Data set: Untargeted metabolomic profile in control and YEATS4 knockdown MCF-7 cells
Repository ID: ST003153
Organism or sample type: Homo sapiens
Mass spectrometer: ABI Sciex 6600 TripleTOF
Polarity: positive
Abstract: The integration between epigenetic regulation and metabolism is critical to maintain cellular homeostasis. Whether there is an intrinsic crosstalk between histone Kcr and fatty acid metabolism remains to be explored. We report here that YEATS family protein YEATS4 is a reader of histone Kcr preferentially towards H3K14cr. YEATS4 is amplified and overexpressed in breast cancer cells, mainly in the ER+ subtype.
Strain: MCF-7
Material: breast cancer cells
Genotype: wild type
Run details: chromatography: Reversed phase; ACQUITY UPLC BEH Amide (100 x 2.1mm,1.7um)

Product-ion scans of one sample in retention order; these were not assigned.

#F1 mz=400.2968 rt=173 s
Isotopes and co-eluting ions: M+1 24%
picco 71.088 int. 8
picco 74.028 int. 6
picco 86.096 int. 6
picco 87.060 int. 20
picco 95.088 int. 6
picco 133.064 int. 100
picco 173.061 int. 8
picco 211.212 int. 32
picco 240.245 int. 8
picco 376.279 int. 44

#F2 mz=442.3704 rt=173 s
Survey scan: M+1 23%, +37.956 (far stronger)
picco 60.083 int. 13
picco 69.074 int. 6
picco 70.942 int. 6
picco 81.073 int. 13
picco 85.030 int. 63
picco 87.057 int. 13
picco 133.071 int. 13
picco 145.055 int. 19
picco 389.173 int. 13
picco 442.375 int. 100

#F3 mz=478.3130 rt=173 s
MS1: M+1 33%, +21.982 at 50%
picco 69.070 int. 8
picco 81.070 int. 8
picco 83.087 int. 11
picco 86.096 int. 15
picco 91.057 int. 8
picco 109.106 int. 8
picco 123.119 int. 8
picco 226.140 int. 8
picco 337.285 int. 100
picco 442.366 int. 15

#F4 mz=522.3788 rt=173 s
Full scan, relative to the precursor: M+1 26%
picco 86.099 int. 4
picco 104.109 int. 75
picco 184.079 int. 100
picco 504.364 int. 11
picco 522.380 int. 85

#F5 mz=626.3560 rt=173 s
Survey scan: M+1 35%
picco 104.111 int. 24
picco 184.083 int. 47
picco 234.154 int. 4
picco 339.304 int. 4
picco 340.309 int. 2
picco 344.089 int. 2
picco 362.100 int. 6
picco 504.358 int. 24
picco 522.377 int. 100
picco 626.365 int. 10

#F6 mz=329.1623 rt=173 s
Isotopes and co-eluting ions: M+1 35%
picco 83.977 int. 8
picco 88.864 int. 8
picco 91.056 int. 8
picco 93.073 int. 8
picco 97.069 int. 8
picco 98.989 int. 40
picco 120.086 int. 100
picco 121.070 int. 8
picco 136.087 int. 16
picco 165.061 int. 8

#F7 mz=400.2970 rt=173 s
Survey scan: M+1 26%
picco 87.061 int. 20
picco 95.088 int. 10
picco 98.983 int. 10
picco 116.036 int. 15
picco 120.083 int. 10
picco 133.066 int. 100
picco 173.057 int. 20
picco 190.092 int. 15
picco 211.212 int. 20
picco 268.236 int. 15

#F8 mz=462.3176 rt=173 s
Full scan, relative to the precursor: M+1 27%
picco 44.051 int. 100
picco 46.909 int. 25
picco 73.053 int. 50
picco 114.060 int. 25
picco 133.066 int. 50
picco 135.920 int. 25
picco 138.878 int. 25
picco 147.076 int. 25
picco 341.046 int. 100
picco 429.095 int. 75

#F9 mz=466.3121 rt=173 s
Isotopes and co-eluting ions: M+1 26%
picco 44.052 int. 5
picco 57.073 int. 5
picco 81.069 int. 5
picco 83.088 int. 5
picco 86.095 int. 5
picco 95.093 int. 5
picco 184.077 int. 100
picco 325.286 int. 80
picco 341.027 int. 9
picco 448.298 int. 9

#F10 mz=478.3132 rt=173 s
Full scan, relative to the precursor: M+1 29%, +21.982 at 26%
picco 44.052 int. 3
picco 55.055 int. 3
picco 67.058 int. 6
picco 69.070 int. 6
picco 80.952 int. 3
picco 86.099 int. 8
picco 107.087 int. 6
picco 149.137 int. 6
picco 337.285 int. 100
picco 419.283 int. 8

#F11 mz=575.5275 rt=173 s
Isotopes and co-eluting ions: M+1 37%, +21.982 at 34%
picco 93.073 int. 9
picco 97.109 int. 9
picco 104.109 int. 43
picco 105.116 int. 9
picco 184.079 int. 60
picco 262.053 int. 23
picco 263.059 int. 19
picco 492.370 int. 14
picco 510.366 int. 51
picco 575.529 int. 100

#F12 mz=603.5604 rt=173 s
picco 69.069 int. 13
picco 91.015 int. 13
picco 95.088 int. 13
picco 121.104 int. 13
picco 265.266 int. 19
picco 311.088 int. 13
picco 547.547 int. 13
picco 575.364 int. 13
picco 575.526 int. 32
picco 603.552 int. 100

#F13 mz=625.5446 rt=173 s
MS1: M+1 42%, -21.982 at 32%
picco 57.072 int. 5
picco 69.074 int. 5
picco 83.086 int. 5
picco 95.090 int. 12
picco 133.106 int. 7
picco 203.192 int. 7
picco 265.261 int. 7
picco 339.301 int. 39
picco 603.563 int. 14
picco 625.542 int. 100

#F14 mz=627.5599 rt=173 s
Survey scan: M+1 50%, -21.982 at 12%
picco 57.070 int. 7
picco 95.085 int. 10
picco 105.072 int. 10
picco 111.119 int. 10
picco 133.103 int. 10
picco 339.306 int. 13
picco 341.318 int. 32
picco 395.330 int. 13
picco 625.542 int. 34
picco 627.565 int. 100

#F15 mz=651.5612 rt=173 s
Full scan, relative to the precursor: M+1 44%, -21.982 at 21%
picco 67.056 int. 6
picco 69.075 int. 4
picco 83.086 int. 4
picco 85.102 int. 4
picco 93.070 int. 4
picco 95.088 int. 4
picco 145.106 int. 6
picco 341.313 int. 10
picco 627.554 int. 12
picco 651.561 int. 100

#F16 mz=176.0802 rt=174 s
picco 70.064 int. 100
picco 74.934 int. 50
picco 76.931 int. 100
picco 103.057 int. 100
picco 112.018 int. 50
picco 131.068 int. 50
picco 133.050 int. 50
picco 141.842 int. 50
picco 146.062 int. 50
picco 160.918 int. 50

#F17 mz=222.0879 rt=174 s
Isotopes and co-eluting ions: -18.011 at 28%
picco 45.033 int. 15
picco 56.049 int. 100
picco 61.012 int. 93
picco 74.024 int. 17
picco 84.047 int. 28
picco 104.055 int. 76
picco 110.063 int. 28
picco 128.075 int. 26
picco 133.037 int. 34
picco 174.081 int. 22

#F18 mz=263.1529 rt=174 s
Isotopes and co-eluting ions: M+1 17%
picco 44.050 int. 20
picco 56.050 int. 100
picco 61.014 int. 60
picco 69.071 int. 40
picco 86.099 int. 80
picco 104.056 int. 60
picco 115.080 int. 40
picco 129.143 int. 40
picco 133.038 int. 60
picco 174.086 int. 40

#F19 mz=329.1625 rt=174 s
picco 60.994 int. 10
picco 80.977 int. 20
picco 82.992 int. 10
picco 91.052 int. 10
picco 98.989 int. 86
picco 103.054 int. 10
picco 119.053 int. 20
picco 120.086 int. 100
picco 136.082 int. 77
picco 329.160 int. 20

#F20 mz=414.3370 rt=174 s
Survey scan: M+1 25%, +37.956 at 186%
picco 85.029 int. 100
picco 103.040 int. 18
picco 109.102 int. 18
picco 130.051 int. 18
picco 136.064 int. 26
picco 145.055 int. 18
picco 147.081 int. 35
picco 211.214 int. 18
picco 240.240 int. 18
picco 414.336 int. 77

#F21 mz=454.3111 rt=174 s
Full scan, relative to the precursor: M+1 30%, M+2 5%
picco 44.050 int. 8
picco 57.074 int. 5
picco 71.089 int. 5
picco 83.087 int. 5
picco 85.105 int. 5
picco 95.088 int. 5
picco 109.108 int. 5
picco 184.075 int. 10
picco 257.254 int. 10
picco 313.283 int. 100

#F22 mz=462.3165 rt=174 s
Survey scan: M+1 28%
picco 44.052 int. 29
picco 57.075 int. 10
picco 72.086 int. 10
picco 73.049 int. 19
picco 100.911 int. 10
picco 116.840 int. 10
picco 209.024 int. 19
picco 313.298 int. 100
picco 341.025 int. 39
picco 429.101 int. 19

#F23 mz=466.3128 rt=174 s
picco 44.050 int. 8
picco 69.076 int. 8
picco 81.074 int. 8
picco 83.090 int. 8
picco 86.100 int. 8
picco 89.095 int. 8
picco 104.092 int. 8
picco 114.901 int. 8
picco 184.075 int. 100
picco 325.283 int. 53

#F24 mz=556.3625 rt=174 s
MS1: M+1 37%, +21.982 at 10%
picco 44.050 int. 25
picco 62.062 int. 17
picco 104.108 int. 100
picco 184.081 int. 17
picco 244.026 int. 17
picco 325.291 int. 17
picco 339.355 int. 17
picco 415.338 int. 59
picco 457.212 int. 33
picco 459.234 int. 17

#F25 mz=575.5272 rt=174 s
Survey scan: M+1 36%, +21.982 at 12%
picco 69.071 int. 7
picco 81.072 int. 7
picco 95.092 int. 7
picco 104.112 int. 10
picco 121.104 int. 13
picco 135.120 int. 16
picco 262.060 int. 25
picco 263.066 int. 16
picco 556.319 int. 13
picco 575.532 int. 100

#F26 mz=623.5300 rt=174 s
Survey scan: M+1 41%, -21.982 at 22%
picco 81.072 int. 4
picco 83.088 int. 4
picco 91.056 int. 6
picco 95.090 int. 6
picco 105.075 int. 6
picco 121.106 int. 6
picco 339.298 int. 6
picco 575.333 int. 9
picco 575.536 int. 15
picco 623.533 int. 100

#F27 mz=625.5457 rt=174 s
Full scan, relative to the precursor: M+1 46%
picco 69.068 int. 5
picco 81.073 int. 5
picco 91.052 int. 5
picco 93.069 int. 5
picco 95.088 int. 7
picco 119.088 int. 7
picco 203.184 int. 12
picco 339.296 int. 37
picco 623.530 int. 28
picco 625.542 int. 100

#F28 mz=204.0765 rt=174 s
picco 41.042 int. 86
picco 53.001 int. 100
picco 58.998 int. 86
picco 61.961 int. 86
picco 67.901 int. 86
picco 81.040 int. 100
picco 86.095 int. 100
picco 95.089 int. 100
picco 122.011 int. 100
picco 133.051 int. 100

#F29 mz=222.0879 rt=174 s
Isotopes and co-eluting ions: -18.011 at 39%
picco 56.050 int. 80
picco 61.012 int. 100
picco 74.025 int. 17
picco 84.048 int. 32
picco 102.059 int. 12
picco 104.056 int. 65
picco 110.063 int. 54
picco 128.073 int. 40
picco 133.033 int. 15
picco 174.082 int. 19

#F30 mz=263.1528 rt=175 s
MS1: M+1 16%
picco 56.050 int. 100
picco 61.013 int. 16
picco 71.077 int. 5
picco 74.005 int. 5
picco 86.100 int. 48
picco 100.025 int. 5
picco 104.056 int. 38
picco 110.069 int. 5
picco 132.014 int. 11
picco 133.033 int. 11

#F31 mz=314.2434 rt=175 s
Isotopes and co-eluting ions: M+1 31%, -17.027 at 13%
picco 44.040 int. 14
picco 60.083 int. 27
picco 69.068 int. 14
picco 76.926 int. 14
picco 80.950 int. 27
picco 85.031 int. 100
picco 86.101 int. 14
picco 109.096 int. 14
picco 134.149 int. 14
picco 135.123 int. 14

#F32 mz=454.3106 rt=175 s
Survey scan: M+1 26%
picco 44.050 int. 14
picco 57.035 int. 4
picco 62.063 int. 4
picco 71.087 int. 6
picco 95.088 int. 6
picco 97.105 int. 4
picco 109.104 int. 4
picco 184.077 int. 4
picco 282.285 int. 8
picco 313.283 int. 100

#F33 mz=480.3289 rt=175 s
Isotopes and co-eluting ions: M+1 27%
picco 44.050 int. 49
picco 62.061 int. 10
picco 155.015 int. 5
picco 198.056 int. 2
picco 216.072 int. 3
picco 265.263 int. 3
picco 308.308 int. 7
picco 339.301 int. 100

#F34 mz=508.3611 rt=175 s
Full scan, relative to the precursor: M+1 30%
picco 44.050 int. 16
picco 62.060 int. 7
picco 104.108 int. 78
picco 184.077 int. 62
picco 293.287 int. 6
picco 308.306 int. 10
picco 339.304 int. 100
picco 367.339 int. 28
picco 490.348 int. 7
picco 508.364 int. 33

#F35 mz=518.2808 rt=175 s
picco 51.036 int. 13
picco 52.902 int. 13
picco 86.103 int. 13
picco 104.112 int. 100
picco 184.079 int. 83
picco 367.337 int. 38
picco 457.218 int. 94
picco 459.267 int. 94
picco 475.233 int. 38
picco 508.358 int. 63

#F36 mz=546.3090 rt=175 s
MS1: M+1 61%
picco 104.108 int. 33
picco 116.060 int. 8
picco 182.094 int. 8
picco 184.079 int. 8
picco 184.975 int. 8
picco 194.163 int. 8
picco 234.064 int. 8
picco 262.055 int. 67
picco 285.247 int. 16
picco 546.311 int. 100

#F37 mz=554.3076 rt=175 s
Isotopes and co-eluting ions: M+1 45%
picco 104.109 int. 100
picco 179.053 int. 6
picco 242.025 int. 11
picco 271.903 int. 6
picco 370.200 int. 6
picco 457.227 int. 11
picco 501.074 int. 6
picco 518.279 int. 6
picco 536.302 int. 11
picco 554.312 int. 14

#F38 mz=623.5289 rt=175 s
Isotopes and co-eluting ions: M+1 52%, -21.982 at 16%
picco 57.073 int. 46
picco 67.054 int. 30
picco 69.075 int. 30
picco 81.070 int. 46
picco 83.083 int. 30
picco 91.058 int. 30
picco 95.089 int. 100
picco 119.088 int. 46
picco 131.084 int. 46
picco 313.278 int. 46

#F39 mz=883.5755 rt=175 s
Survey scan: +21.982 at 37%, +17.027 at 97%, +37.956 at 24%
picco 69.063 int. 5
picco 95.090 int. 5
picco 105.071 int. 5
picco 121.106 int. 5
picco 145.106 int. 5
picco 171.128 int. 5
picco 196.103 int. 5
picco 313.273 int. 10
picco 623.536 int. 100
picco 883.577 int. 20

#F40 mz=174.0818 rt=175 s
picco 55.020 int. 67
picco 56.052 int. 33
picco 74.030 int. 67
picco 74.933 int. 100
picco 84.047 int. 67
picco 110.070 int. 67
picco 128.068 int. 33
picco 130.074 int. 33
picco 132.053 int. 33
picco 174.079 int. 67

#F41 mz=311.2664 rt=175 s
picco 55.055 int. 100
picco 57.071 int. 100
picco 79.037 int. 50
picco 81.065 int. 50
picco 83.095 int. 50
picco 110.060 int. 50
picco 114.035 int. 50
picco 121.106 int. 50
picco 139.113 int. 50
picco 149.106 int. 50

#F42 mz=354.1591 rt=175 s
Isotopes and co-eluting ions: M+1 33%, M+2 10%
picco 130.071 int. 43
picco 150.058 int. 55
picco 152.072 int. 100
picco 159.098 int. 14
picco 163.093 int. 18
picco 207.088 int. 29
picco 225.095 int. 43
picco 275.125 int. 29
picco 281.139 int. 46
picco 293.138 int. 30

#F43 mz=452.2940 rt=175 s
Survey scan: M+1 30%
picco 57.071 int. 4
picco 69.073 int. 3
picco 81.072 int. 3
picco 95.086 int. 3
picco 107.089 int. 3
picco 121.104 int. 3
picco 149.135 int. 3
picco 219.215 int. 4
picco 237.231 int. 4
picco 311.269 int. 100

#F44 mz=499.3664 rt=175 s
picco 86.096 int. 2
picco 104.111 int. 52
picco 184.077 int. 86
picco 186.085 int. 3
picco 258.120 int. 2
picco 313.288 int. 3
picco 478.351 int. 21
picco 496.360 int. 100
picco 499.370 int. 5

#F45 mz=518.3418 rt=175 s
picco 46.947 int. 16
picco 86.091 int. 16
picco 104.108 int. 100
picco 105.113 int. 16
picco 112.940 int. 16
picco 184.081 int. 49
picco 185.076 int. 33
picco 457.236 int. 82
picco 459.267 int. 89
picco 499.377 int. 33

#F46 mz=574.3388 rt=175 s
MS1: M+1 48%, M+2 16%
picco 83.082 int. 3
picco 86.097 int. 7
picco 104.109 int. 32
picco 145.855 int. 3
picco 184.079 int. 7
picco 262.059 int. 47
picco 313.295 int. 7
picco 457.209 int. 7
picco 518.350 int. 7
picco 574.336 int. 100

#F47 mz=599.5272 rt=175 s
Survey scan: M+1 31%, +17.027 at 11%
picco 67.056 int. 6
picco 81.070 int. 6
picco 85.105 int. 6
picco 95.089 int. 9
picco 137.135 int. 9
picco 203.184 int. 9
picco 313.293 int. 40
picco 361.098 int. 9
picco 574.349 int. 12
picco 599.526 int. 100

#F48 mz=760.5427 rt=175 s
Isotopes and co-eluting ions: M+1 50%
picco 76.036 int. 9
picco 88.050 int. 5
picco 107.093 int. 5
picco 153.163 int. 5
picco 184.083 int. 23
picco 313.298 int. 9
picco 360.345 int. 9
picco 575.536 int. 100
picco 599.347 int. 9
picco 599.526 int. 23

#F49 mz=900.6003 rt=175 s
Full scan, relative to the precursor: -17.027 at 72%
picco 128.914 int. 6
picco 177.783 int. 6
picco 184.083 int. 12
picco 232.032 int. 6
picco 313.298 int. 6
picco 353.403 int. 6
picco 395.316 int. 6
picco 575.536 int. 25
picco 623.512 int. 100
picco 760.614 int. 19

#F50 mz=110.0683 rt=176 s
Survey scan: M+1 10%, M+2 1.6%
picco 52.030 int. 10
picco 54.044 int. 31
picco 54.910 int. 2
picco 58.073 int. 12
picco 66.035 int. 2
picco 67.043 int. 2
picco 67.958 int. 2
picco 78.035 int. 2
picco 82.072 int. 100
picco 82.891 int. 2

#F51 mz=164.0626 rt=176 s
picco 67.029 int. 17
picco 70.016 int. 8
picco 82.081 int. 8
picco 88.000 int. 8
picco 92.027 int. 33
picco 110.079 int. 25
picco 119.038 int. 100
picco 121.056 int. 33
picco 147.032 int. 25
picco 164.062 int. 33

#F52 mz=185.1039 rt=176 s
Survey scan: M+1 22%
picco 58.074 int. 7
picco 82.072 int. 36
picco 110.069 int. 100

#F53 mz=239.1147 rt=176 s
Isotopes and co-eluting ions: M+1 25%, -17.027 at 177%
picco 41.032 int. 2
picco 44.050 int. 5
picco 54.040 int. 2
picco 58.070 int. 10
picco 69.073 int. 2
picco 82.069 int. 15
picco 86.100 int. 12
picco 98.973 int. 5
picco 100.082 int. 5
picco 110.069 int. 100

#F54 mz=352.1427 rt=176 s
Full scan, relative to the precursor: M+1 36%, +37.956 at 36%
picco 60.013 int. 33
picco 108.906 int. 33
picco 140.078 int. 67
picco 147.059 int. 33
picco 150.029 int. 33
picco 163.115 int. 33
picco 288.121 int. 67
picco 290.134 int. 67
picco 334.133 int. 100
picco 352.141 int. 100

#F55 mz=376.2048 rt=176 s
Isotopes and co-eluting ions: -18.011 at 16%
picco 56.051 int. 17
picco 61.014 int. 9
picco 69.070 int. 9
picco 70.076 int. 9
picco 74.030 int. 9
picco 83.089 int. 9
picco 86.098 int. 49
picco 103.131 int. 9
picco 104.053 int. 100
picco 111.121 int. 9

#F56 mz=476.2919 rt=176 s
picco 77.985 int. 21
picco 89.066 int. 11
picco 115.868 int. 11
picco 120.975 int. 11
picco 133.098 int. 11
picco 138.071 int. 11
picco 163.018 int. 11
picco 174.123 int. 11
picco 415.221 int. 21
picco 433.245 int. 100

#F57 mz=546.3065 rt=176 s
picco 86.095 int. 8
picco 104.112 int. 17
picco 113.015 int. 8
picco 136.070 int. 8
picco 168.072 int. 8
picco 184.087 int. 17
picco 262.062 int. 93
picco 433.248 int. 17
picco 476.331 int. 17
picco 546.305 int. 100

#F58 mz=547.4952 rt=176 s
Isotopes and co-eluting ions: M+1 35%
picco 67.059 int. 15
picco 81.070 int. 22
picco 95.090 int. 15
picco 97.103 int. 15
picco 107.089 int. 15
picco 135.118 int. 15
picco 153.126 int. 15
picco 184.085 int. 15
picco 262.062 int. 15
picco 547.488 int. 100

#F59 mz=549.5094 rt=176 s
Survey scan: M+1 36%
picco 57.070 int. 8
picco 69.073 int. 8
picco 71.084 int. 8
picco 81.068 int. 8
picco 95.089 int. 11
picco 111.121 int. 11
picco 135.121 int. 11
picco 237.227 int. 11
picco 547.494 int. 19
picco 549.509 int. 100

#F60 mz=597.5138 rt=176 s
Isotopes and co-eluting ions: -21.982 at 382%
picco 81.073 int. 13
picco 109.104 int. 13
picco 117.071 int. 13
picco 119.064 int. 13
picco 120.160 int. 13
picco 136.065 int. 26
picco 313.273 int. 26
picco 361.098 int. 26
picco 549.509 int. 100
picco 597.512 int. 65
